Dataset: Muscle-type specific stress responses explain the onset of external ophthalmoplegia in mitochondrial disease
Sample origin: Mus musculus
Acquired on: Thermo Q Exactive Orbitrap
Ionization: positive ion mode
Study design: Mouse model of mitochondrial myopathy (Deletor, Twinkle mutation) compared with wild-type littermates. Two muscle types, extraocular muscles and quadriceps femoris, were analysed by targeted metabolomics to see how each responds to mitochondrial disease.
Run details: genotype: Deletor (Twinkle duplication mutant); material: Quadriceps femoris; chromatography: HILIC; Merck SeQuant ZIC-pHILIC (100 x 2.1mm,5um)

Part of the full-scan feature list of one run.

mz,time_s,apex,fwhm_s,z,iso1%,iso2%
278.152,127,1.1e6,14,-,-,-
304.176,127,1.0e6,15,-,-,-
151.076,127,9.2e5,15,-,-,-
203.128,127,8.8e5,14,-,-,-
301.165,127,8.3e5,19,-,-,-
331.210,127,7.5e5,13,-,-,-
183.078,127,7.4e5,10,-,-,-
334.186,127,7.0e5,20,-,-,-
353.158,127,6.6e5,16,-,-,-
264.181,127,6.4e5,23,-,-,-
249.170,127,5.3e5,10,-,-,-
244.155,127,5.3e5,17,-,-,-
608.386,127,5.2e5,13,-,-,-
167.143,127,4.6e5,20,-,-,-
187.097,128,2.3e6,12,-,-,-
185.118,128,1.8e6,13,-,-,-
214.180,128,1.6e6,15,-,-,-
195.102,128,1.4e6,16,-,-,-
223.133,128,1.2e6,15,-,-,-
197.154,128,1.1e6,14,-,-,-
323.147,128,1.1e6,14,-,-,-
149.060,128,1.1e6,19,-,-,-
237.149,128,1.1e6,15,-,-,-
207.159,128,1.1e6,13,-,-,-
366.213,128,1.1e6,13,-,-,-
221.154,128,1.0e6,17,-,-,-
371.168,128,9.7e5,12,-,-,-
229.107,128,9.3e5,10,-,-,-
332.171,128,7.0e5,10,-,-,-
189.128,128,7.0e5,19,-,-,-
318.218,128,6.0e5,16,-,-,-
192.115,128,5.8e5,10,-,-,-
238.165,128,5.8e5,12,-,-,-
232.118,128,5.6e5,9,-,-,-
240.196,128,4.9e5,16,-,-,-
230.139,128,4.9e5,14,-,-,-
204.106,128,4.7e5,5,-,-,-
139.112,128,4.7e5,23,-,-,-
250.116,128,4.6e5,9,-,-,-
215.092,128,4.4e5,12,-,-,-
